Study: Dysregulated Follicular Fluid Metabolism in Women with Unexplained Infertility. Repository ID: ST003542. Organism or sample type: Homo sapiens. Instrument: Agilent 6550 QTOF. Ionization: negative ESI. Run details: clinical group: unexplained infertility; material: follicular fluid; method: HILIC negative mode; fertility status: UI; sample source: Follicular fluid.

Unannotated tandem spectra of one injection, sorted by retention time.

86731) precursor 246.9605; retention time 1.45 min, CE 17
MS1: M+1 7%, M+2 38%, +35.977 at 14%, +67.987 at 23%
mass_to_charge: [123.0067, 124.0113, 133.9962, 149.9478, 161.0025, 165.9716, 166.0121, 189.0026, 190.0058, 246.9633]
height: [0.15, 0.05, 0.05, 0.05, 0.16, 0.04, 0.50, 1.00, 0.06, 0.06]

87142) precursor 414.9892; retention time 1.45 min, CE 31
mass_to_charge: [124.0127, 167.0202, 168.0221]
height: [0.05, 1.00, 0.07]

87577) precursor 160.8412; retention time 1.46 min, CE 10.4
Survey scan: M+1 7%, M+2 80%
mass_to_charge: [103.0374, 103.0609, 118.0301, 119.0120, 125.8733, 143.8411, 143.8615, 147.0200, 147.8739]
height: [0.40, 0.35, 1.00, 0.85, 0.64, 0.23, 0.92, 0.13, 0.36]

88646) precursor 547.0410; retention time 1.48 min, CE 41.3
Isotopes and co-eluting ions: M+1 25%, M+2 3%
mass_to_charge: [124.0143, 167.0202, 168.0220]
height: [0.11, 1.00, 0.07]

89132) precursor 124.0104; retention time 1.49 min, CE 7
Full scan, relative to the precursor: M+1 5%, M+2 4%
mass_to_charge: [108.9838]
height: [1.00]

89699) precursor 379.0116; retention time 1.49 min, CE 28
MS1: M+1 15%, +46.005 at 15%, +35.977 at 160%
mass_to_charge: [124.0037, 124.0143, 124.9963, 166.0121, 166.0993, 167.0206, 168.0223, 188.9985, 231.9955, 253.9910]
height: [0.14, 0.20, 0.04, 0.04, 0.07, 1.00, 0.06, 0.09, 0.04, 0.15]

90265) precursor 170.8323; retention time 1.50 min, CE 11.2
mass_to_charge: [103.0013, 110.0624, 120.9838, 127.8617, 134.8586, 136.8499, 154.9473, 170.8299]
height: [0.28, 0.17, 0.36, 0.34, 0.38, 0.48, 0.38, 1.00]

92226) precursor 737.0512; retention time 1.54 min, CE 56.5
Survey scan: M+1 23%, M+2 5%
mass_to_charge: [124.0149, 167.0204, 168.0231, 253.9898, 301.9847, 336.0042, 400.9952, 401.9936]
height: [0.09, 1.00, 0.07, 0.26, 0.02, 0.03, 0.16, 0.03]

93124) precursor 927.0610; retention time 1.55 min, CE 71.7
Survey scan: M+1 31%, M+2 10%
mass_to_charge: [124.0127, 167.0199, 168.0246, 188.9986, 237.9972, 253.9905, 336.0128, 357.9876, 400.9958, 401.9966]
height: [0.09, 1.00, 0.08, 0.05, 0.11, 0.39, 0.05, 0.09, 0.97, 0.13]

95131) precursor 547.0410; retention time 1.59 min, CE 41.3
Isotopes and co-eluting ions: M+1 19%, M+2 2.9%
mass_to_charge: [124.0135, 167.0196, 168.0235]
height: [0.10, 1.00, 0.10]

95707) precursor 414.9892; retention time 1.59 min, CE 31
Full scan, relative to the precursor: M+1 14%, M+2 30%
mass_to_charge: [124.0135, 167.0201, 168.0229]
height: [0.07, 1.00, 0.07]

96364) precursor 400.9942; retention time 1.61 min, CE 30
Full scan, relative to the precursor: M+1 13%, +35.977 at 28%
mass_to_charge: [106.0038, 161.0058, 166.0132, 166.1013, 167.0209, 188.9821, 189.0021, 237.9959, 253.9894, 254.9972]
height: [0.08, 0.12, 0.20, 0.08, 1.00, 0.14, 0.66, 0.11, 0.79, 0.10]

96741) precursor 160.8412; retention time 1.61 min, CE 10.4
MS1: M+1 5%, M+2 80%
mass_to_charge: [116.9845, 116.9958, 120.9381, 124.0083, 125.8756, 136.0038, 160.8409]
height: [0.06, 0.05, 0.24, 0.06, 0.05, 0.04, 1.00]

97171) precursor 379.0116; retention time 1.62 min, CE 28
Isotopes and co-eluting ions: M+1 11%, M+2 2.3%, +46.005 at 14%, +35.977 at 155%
mass_to_charge: [106.9831, 124.0108, 144.8643, 167.0188, 168.0257, 188.9997, 219.8457, 253.9547, 285.8481, 307.8430]
height: [0.06, 0.15, 0.05, 1.00, 0.06, 0.09, 0.06, 0.06, 0.06, 0.06]

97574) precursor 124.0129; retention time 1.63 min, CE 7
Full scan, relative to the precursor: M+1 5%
mass_to_charge: [123.9933, 124.0062, 124.0457]
height: [1.00, 0.73, 0.48]

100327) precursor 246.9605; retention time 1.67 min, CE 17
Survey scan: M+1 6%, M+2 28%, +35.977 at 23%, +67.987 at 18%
mass_to_charge: [106.9863, 112.9859, 123.0067, 160.9942, 161.0075, 166.0092, 173.0115, 188.9792, 189.0023, 190.0025]
height: [0.10, 0.10, 0.17, 0.20, 0.45, 0.26, 0.10, 0.33, 1.00, 0.19]

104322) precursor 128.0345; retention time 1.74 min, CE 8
mass_to_charge: [128.0343]
height: [1.00]

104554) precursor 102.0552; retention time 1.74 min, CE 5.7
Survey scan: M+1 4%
mass_to_charge: [102.0326, 102.0554]
height: [0.21, 1.00]

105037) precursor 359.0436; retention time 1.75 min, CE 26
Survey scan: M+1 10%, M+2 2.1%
mass_to_charge: [100.0389, 122.0158, 124.0268, 124.0378, 168.0265, 169.0044, 169.0292, 170.0344, 341.0357, 359.0438]
height: [0.10, 0.03, 0.04, 0.04, 1.00, 0.05, 0.15, 0.03, 0.02, 0.11]

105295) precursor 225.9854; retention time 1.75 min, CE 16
mass_to_charge: [100.0400, 122.0204, 124.0139, 124.0340, 143.9037, 166.9933, 167.0152, 168.0272, 169.0291, 181.9579]
height: [0.32, 0.04, 0.05, 0.04, 0.02, 0.03, 0.02, 1.00, 0.11, 0.02]

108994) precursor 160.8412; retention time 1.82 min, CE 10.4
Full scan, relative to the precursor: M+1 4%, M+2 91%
mass_to_charge: [102.0529, 102.9559, 103.0403, 104.0301, 112.9744, 129.8702, 142.8697, 143.8662, 160.8395]
height: [0.09, 0.12, 0.49, 0.12, 0.12, 0.02, 0.05, 0.21, 1.00]

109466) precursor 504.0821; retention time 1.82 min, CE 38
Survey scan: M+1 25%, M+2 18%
mass_to_charge: [150.0192, 167.0131, 167.0395, 181.0586, 221.0553, 236.0330, 236.0634, 238.0728, 326.0443, 328.0575]
height: [0.63, 0.56, 0.68, 0.50, 0.75, 0.43, 1.00, 0.76, 0.64, 0.77]

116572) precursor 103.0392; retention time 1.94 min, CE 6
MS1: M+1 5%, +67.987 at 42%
mass_to_charge: [103.0378]
height: [1.00]

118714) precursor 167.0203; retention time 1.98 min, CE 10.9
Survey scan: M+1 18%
mass_to_charge: [100.0380, 104.9970, 122.9334, 124.0022, 124.0133, 132.8473, 132.8683, 134.8522, 134.8643, 167.0201]
height: [0.63, 0.26, 0.20, 0.29, 0.49, 0.26, 0.64, 0.20, 0.28, 1.00]

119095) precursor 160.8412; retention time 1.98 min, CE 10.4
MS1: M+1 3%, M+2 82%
mass_to_charge: [103.0393, 104.0365, 116.8866, 116.9700, 118.9701, 119.0308, 143.8668]
height: [1.00, 0.19, 0.05, 0.28, 0.20, 0.05, 0.18]

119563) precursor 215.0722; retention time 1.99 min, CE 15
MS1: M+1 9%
mass_to_charge: [103.0386, 128.8941, 129.0349, 130.0207, 130.0389, 131.0389, 141.0029, 168.9827, 170.9626, 215.0684]
height: [0.08, 0.13, 1.00, 0.09, 0.18, 0.08, 0.14, 0.08, 0.07, 0.30]

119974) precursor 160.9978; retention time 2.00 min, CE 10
mass_to_charge: [100.9584, 103.0385, 104.0440, 116.9506, 116.9730, 117.0296, 118.0187, 129.8620, 143.8398]
height: [0.22, 1.00, 0.43, 0.19, 0.16, 0.09, 0.09, 0.07, 0.04]

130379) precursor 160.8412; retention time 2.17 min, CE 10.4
mass_to_charge: [103.0263, 103.0407, 114.9820, 118.0300, 129.8690, 142.9914, 143.8370, 143.8630, 160.8418]
height: [0.14, 0.47, 0.28, 0.07, 0.04, 0.35, 0.29, 0.38, 1.00]

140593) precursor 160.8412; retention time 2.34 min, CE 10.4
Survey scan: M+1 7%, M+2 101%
mass_to_charge: [116.9055, 117.9630, 129.8578, 142.9905, 160.8407]
height: [0.15, 0.07, 0.43, 0.49, 1.00]

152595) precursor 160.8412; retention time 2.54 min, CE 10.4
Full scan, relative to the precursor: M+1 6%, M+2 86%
mass_to_charge: [118.0331, 129.8657, 143.8537, 145.8651, 160.8389]
height: [0.24, 0.15, 0.18, 0.18, 1.00]

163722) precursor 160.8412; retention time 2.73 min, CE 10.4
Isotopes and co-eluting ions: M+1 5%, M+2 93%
mass_to_charge: [116.9612, 116.9882, 118.0224, 160.8407]
height: [0.27, 0.03, 0.14, 1.00]

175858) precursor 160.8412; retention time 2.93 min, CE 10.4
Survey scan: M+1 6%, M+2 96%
mass_to_charge: [118.8941, 129.8657, 160.8409]
height: [0.33, 0.19, 1.00]

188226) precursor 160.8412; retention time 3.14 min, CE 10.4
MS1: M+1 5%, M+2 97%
mass_to_charge: [118.0316, 119.0053, 125.8733, 125.9788, 129.8664, 160.8390]
height: [0.19, 0.11, 0.07, 0.05, 0.31, 1.00]

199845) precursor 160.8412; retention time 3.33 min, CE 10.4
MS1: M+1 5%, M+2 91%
mass_to_charge: [118.0297, 120.9304, 125.8737, 143.8663, 160.8417]
height: [0.35, 0.17, 0.24, 0.22, 1.00]

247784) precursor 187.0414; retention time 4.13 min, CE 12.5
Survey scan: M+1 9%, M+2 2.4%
mass_to_charge: [114.0200, 115.0199, 116.0223, 187.0388]
height: [0.03, 1.00, 0.07, 0.51]

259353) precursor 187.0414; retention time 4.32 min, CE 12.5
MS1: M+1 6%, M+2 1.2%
mass_to_charge: [115.0199, 115.9983, 116.0253, 117.0070, 118.9904, 187.0426]
height: [1.00, 0.03, 0.11, 0.02, 0.06, 0.28]

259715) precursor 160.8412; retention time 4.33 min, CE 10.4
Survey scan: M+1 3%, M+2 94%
mass_to_charge: [107.0153, 116.9430, 116.9912, 118.0186, 125.9006, 129.8665, 160.8406]
height: [0.44, 0.06, 0.33, 0.28, 0.25, 0.30, 1.00]

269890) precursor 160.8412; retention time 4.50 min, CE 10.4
mass_to_charge: [118.0227, 125.8733, 129.8578, 129.8662, 160.8412]
height: [0.66, 0.08, 0.34, 0.23, 1.00]

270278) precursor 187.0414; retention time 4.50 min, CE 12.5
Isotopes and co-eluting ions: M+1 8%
mass_to_charge: [102.9490, 115.0200, 118.9730, 140.9947, 144.9584, 144.9838, 172.0197, 187.0381]
height: [0.08, 1.00, 0.11, 0.06, 0.06, 0.07, 0.04, 0.21]

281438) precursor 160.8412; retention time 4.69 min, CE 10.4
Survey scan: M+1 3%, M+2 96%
mass_to_charge: [103.0402, 106.9396, 118.0376, 158.1800, 160.8426]
height: [0.11, 0.16, 0.06, 0.03, 1.00]

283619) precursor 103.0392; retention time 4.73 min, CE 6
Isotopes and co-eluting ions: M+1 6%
mass_to_charge: [103.0383, 103.5321]
height: [1.00, 0.03]

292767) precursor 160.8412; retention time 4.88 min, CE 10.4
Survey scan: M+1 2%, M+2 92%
mass_to_charge: [103.0409, 118.9968, 125.8733, 160.8447]
height: [0.29, 0.06, 0.18, 1.00]

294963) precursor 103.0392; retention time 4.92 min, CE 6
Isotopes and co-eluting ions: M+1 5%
mass_to_charge: [103.0394]
height: [1.00]

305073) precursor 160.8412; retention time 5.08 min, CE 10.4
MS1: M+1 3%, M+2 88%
mass_to_charge: [142.9946, 160.8410]
height: [0.06, 1.00]

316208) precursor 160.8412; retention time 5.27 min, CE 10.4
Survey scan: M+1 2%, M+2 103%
mass_to_charge: [101.9406, 120.9915, 160.8407]
height: [0.60, 0.16, 1.00]

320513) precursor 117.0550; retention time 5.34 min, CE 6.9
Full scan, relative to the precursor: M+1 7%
mass_to_charge: [107.9901, 117.0529]
height: [0.06, 1.00]

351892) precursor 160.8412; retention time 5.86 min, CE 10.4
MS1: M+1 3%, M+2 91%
mass_to_charge: [118.0300, 119.0165, 142.4455, 160.8391]
height: [0.06, 0.36, 0.06, 1.00]

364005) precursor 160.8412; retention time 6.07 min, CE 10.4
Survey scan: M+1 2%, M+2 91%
mass_to_charge: [118.0305, 119.0168, 119.0309, 129.9332, 160.8427]
height: [0.19, 0.42, 0.37, 0.18, 1.00]

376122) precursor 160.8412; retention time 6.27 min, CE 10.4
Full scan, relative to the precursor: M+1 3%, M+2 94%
mass_to_charge: [118.0111, 118.0262, 160.8420]
height: [0.08, 0.14, 1.00]

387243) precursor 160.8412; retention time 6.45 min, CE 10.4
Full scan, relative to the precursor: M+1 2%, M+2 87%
mass_to_charge: [118.0306, 118.0549, 142.9863]
height: [1.00, 0.10, 0.33]

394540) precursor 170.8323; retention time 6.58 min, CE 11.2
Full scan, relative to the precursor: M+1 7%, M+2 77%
mass_to_charge: [101.0155, 134.8642, 136.8333, 136.8568]
height: [0.55, 1.00, 0.54, 0.47]

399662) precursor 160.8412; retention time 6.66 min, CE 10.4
mass_to_charge: [160.8102, 160.8428, 160.8759]
height: [0.26, 1.00, 0.02]

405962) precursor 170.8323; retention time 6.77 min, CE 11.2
mass_to_charge: [104.9915, 133.0068, 134.8651, 136.9091, 136.9360, 145.0221, 170.8335]
height: [0.40, 0.34, 0.14, 0.40, 0.36, 0.40, 1.00]

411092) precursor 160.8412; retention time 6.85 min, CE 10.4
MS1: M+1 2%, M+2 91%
mass_to_charge: [118.0301, 133.0275, 142.9947, 160.8396]
height: [0.26, 0.11, 0.09, 1.00]

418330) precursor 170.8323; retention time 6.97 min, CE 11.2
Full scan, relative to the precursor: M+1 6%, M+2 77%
mass_to_charge: [111.0764, 121.9893, 130.9552, 134.8528, 136.8560, 136.9233, 153.0128, 154.9494, 155.0318, 170.8309]
height: [0.55, 0.20, 0.37, 0.25, 0.30, 0.57, 0.41, 0.39, 0.28, 1.00]

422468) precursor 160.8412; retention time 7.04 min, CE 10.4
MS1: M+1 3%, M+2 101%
mass_to_charge: [160.8100, 160.8416, 160.9555]
height: [0.04, 1.00, 0.03]

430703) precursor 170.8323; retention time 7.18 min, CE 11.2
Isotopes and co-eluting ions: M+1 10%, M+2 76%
mass_to_charge: [104.9971, 115.0391, 134.8452, 152.9946, 154.9256, 170.8331]
height: [0.13, 0.21, 0.05, 0.17, 0.17, 1.00]

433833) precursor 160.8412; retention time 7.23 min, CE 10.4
mass_to_charge: [114.5271, 160.8410]
height: [0.39, 1.00]

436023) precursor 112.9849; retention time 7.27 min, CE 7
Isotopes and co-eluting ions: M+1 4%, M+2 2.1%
mass_to_charge: [112.9846]
height: [1.00]

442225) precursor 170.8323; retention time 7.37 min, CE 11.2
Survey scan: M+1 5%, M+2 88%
mass_to_charge: [104.9825, 111.0826, 130.9712, 140.0080, 146.9691, 154.9473]
height: [0.34, 0.90, 1.00, 0.76, 0.26, 0.97]

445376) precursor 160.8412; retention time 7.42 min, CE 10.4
mass_to_charge: [120.9302, 130.1755, 160.8393]
height: [0.11, 0.04, 1.00]

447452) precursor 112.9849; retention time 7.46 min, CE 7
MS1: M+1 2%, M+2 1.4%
mass_to_charge: [112.9860]
height: [1.00]

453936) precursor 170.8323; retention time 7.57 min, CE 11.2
mass_to_charge: [104.9934, 110.9922, 130.0722, 134.8631, 136.8422, 136.9353, 142.9851, 154.9480, 170.8330]
height: [0.49, 0.30, 0.27, 0.06, 0.08, 0.36, 0.41, 0.05, 1.00]

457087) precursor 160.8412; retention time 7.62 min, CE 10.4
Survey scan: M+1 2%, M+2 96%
mass_to_charge: [119.0498, 160.8415]
height: [0.09, 1.00]

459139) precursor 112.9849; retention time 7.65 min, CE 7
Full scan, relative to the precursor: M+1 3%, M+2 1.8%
mass_to_charge: [112.9757]
height: [1.00]

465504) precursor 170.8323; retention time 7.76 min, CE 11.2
mass_to_charge: [102.9730, 112.9598, 127.0736, 134.8564, 136.8712, 170.8349]
height: [0.03, 0.09, 0.16, 0.19, 0.04, 1.00]

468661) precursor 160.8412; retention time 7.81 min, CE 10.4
mass_to_charge: [101.2644, 118.0300, 160.8416]
height: [0.09, 0.07, 1.00]

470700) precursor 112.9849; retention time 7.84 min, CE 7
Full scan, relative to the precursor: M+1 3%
mass_to_charge: [112.9677, 112.9869]
height: [1.00, 0.69]

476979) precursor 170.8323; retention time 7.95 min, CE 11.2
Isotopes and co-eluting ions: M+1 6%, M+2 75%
mass_to_charge: [102.9705, 127.0166, 128.0035, 130.9695, 136.9353, 137.9191, 170.8311]
height: [0.23, 0.29, 0.32, 0.15, 0.62, 0.51, 1.00]

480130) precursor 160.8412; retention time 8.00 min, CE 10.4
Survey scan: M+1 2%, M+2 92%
mass_to_charge: [116.9656, 144.9373, 160.8414]
height: [0.17, 0.07, 1.00]

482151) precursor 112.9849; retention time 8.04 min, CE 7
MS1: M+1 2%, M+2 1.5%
mass_to_charge: [112.9756, 112.9861]
height: [0.50, 1.00]

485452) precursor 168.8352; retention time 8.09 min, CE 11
mass_to_charge: [102.9988, 109.0529, 152.8888]
height: [0.60, 0.78, 1.00]

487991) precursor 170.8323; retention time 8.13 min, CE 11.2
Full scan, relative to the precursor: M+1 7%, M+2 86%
mass_to_charge: [112.9893, 131.0599, 132.9070, 132.9992, 160.8407, 170.8321]
height: [0.29, 0.28, 0.10, 0.17, 0.18, 1.00]

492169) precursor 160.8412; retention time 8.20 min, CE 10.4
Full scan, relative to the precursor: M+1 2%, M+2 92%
mass_to_charge: [118.0050, 142.9865, 143.0181, 160.8405]
height: [0.28, 0.48, 0.03, 1.00]

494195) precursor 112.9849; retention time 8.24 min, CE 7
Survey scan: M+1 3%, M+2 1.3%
mass_to_charge: [104.0891, 112.9860]
height: [0.29, 1.00]

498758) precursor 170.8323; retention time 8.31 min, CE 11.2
mass_to_charge: [101.0039, 106.9721, 136.8395, 154.9464, 170.8323]
height: [0.16, 0.13, 0.13, 0.04, 1.00]

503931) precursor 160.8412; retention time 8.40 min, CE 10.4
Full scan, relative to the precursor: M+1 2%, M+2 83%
mass_to_charge: [104.0180, 118.0148, 118.0299, 160.8448]
height: [0.24, 0.32, 0.57, 1.00]

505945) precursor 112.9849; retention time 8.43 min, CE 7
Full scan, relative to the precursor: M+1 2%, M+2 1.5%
mass_to_charge: [112.9640, 112.9888]
height: [0.94, 1.00]

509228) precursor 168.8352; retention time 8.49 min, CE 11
mass_to_charge: [104.9822, 104.9970, 125.0009, 125.0237, 125.0972, 168.8371]
height: [0.08, 0.31, 0.16, 0.20, 0.20, 1.00]

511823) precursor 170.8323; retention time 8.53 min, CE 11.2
mass_to_charge: [104.9921, 112.9754, 112.9907, 130.9639, 134.8651, 136.8619, 136.9194, 154.9481, 170.8319]
height: [0.23, 0.24, 0.05, 0.33, 0.22, 0.12, 0.16, 0.06, 1.00]

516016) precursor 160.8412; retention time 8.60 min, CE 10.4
mass_to_charge: [107.0153, 118.0237, 160.8376]
height: [0.42, 0.26, 1.00]

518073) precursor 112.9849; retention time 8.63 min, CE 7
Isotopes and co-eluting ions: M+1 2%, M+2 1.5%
mass_to_charge: [112.9644, 112.9795, 113.2523]
height: [1.00, 0.39, 0.07]

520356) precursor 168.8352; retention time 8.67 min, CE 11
mass_to_charge: [102.9907, 112.9857, 125.0046, 125.0291, 136.8618, 168.8358]
height: [0.12, 0.08, 0.13, 0.07, 0.12, 1.00]

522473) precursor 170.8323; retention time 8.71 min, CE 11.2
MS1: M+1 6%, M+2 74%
mass_to_charge: [111.0874, 112.9746, 130.9632, 163.0340, 170.8307]
height: [0.21, 0.85, 0.36, 0.20, 1.00]

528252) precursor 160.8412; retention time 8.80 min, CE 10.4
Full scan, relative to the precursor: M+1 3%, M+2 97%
mass_to_charge: [118.0376, 119.0193, 122.0346, 160.8390]
height: [0.05, 0.08, 0.09, 1.00]

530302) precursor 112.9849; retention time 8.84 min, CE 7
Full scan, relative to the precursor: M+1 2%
mass_to_charge: [112.9846]
height: [1.00]

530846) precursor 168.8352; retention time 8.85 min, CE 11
mass_to_charge: [125.0270, 125.0910, 127.1131, 129.0260, 134.8675, 140.0658, 168.8363]
height: [0.15, 0.81, 0.51, 1.00, 0.32, 0.30, 0.99]

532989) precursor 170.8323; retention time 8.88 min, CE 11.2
mass_to_charge: [112.9858, 127.0284, 136.8619, 144.0477, 170.8326]
height: [0.18, 0.05, 0.05, 0.15, 1.00]

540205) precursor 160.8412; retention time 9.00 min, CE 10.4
mass_to_charge: [100.1762, 118.9767, 119.1828, 160.8417]
height: [0.13, 0.27, 0.05, 1.00]

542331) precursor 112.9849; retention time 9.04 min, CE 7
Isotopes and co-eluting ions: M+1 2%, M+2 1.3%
mass_to_charge: [108.7854, 112.9840]
height: [0.29, 1.00]

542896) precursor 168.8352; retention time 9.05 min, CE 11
mass_to_charge: [104.9964, 115.0335, 125.0261, 126.0296, 132.8648, 134.8471, 134.8618, 136.8586, 141.0035, 168.8341]
height: [0.20, 0.28, 0.25, 0.19, 0.06, 0.36, 0.11, 0.16, 0.04, 1.00]

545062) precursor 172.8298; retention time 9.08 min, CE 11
mass_to_charge: [101.0073, 113.0051, 119.0046, 129.9808, 130.9600, 145.0302, 154.9830, 172.8303]
height: [0.15, 0.20, 0.06, 0.19, 0.06, 0.06, 0.18, 1.00]

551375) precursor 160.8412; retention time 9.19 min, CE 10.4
mass_to_charge: [114.0244, 118.0329, 133.0395, 160.8411]
height: [0.09, 0.10, 0.12, 1.00]

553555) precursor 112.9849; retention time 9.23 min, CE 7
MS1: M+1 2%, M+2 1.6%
mass_to_charge: [112.9672, 112.9857]
height: [1.00, 0.70]

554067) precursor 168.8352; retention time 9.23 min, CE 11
mass_to_charge: [102.9978, 104.9966, 110.8969, 125.0115, 125.0245, 134.8611, 136.8621, 138.9802, 143.0250, 168.8368]
height: [0.13, 0.35, 0.04, 0.40, 0.40, 0.17, 0.18, 0.12, 0.07, 1.00]

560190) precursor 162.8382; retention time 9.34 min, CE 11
mass_to_charge: [114.9964, 137.0244, 162.8384]
height: [0.08, 0.09, 1.00]

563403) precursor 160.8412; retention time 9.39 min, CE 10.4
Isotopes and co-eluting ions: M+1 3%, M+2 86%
mass_to_charge: [118.0196, 118.9983, 140.9948, 142.9822, 145.8962]
height: [1.00, 0.77, 0.59, 0.63, 0.17]

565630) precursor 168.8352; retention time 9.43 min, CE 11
mass_to_charge: [114.9200, 116.0111, 125.0261, 125.0503, 128.9667, 134.8663, 151.8980, 168.8351]
height: [0.04, 0.17, 1.00, 0.12, 0.12, 0.12, 0.08, 0.73]

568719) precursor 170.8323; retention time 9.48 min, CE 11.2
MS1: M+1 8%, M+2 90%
mass_to_charge: [145.0340, 170.8337]
height: [0.35, 1.00]

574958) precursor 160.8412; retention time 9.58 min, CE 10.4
mass_to_charge: [118.0098, 118.0402, 119.0094, 119.0244, 142.9759, 160.8396]
height: [1.00, 0.77, 0.43, 0.88, 0.12, 0.89]
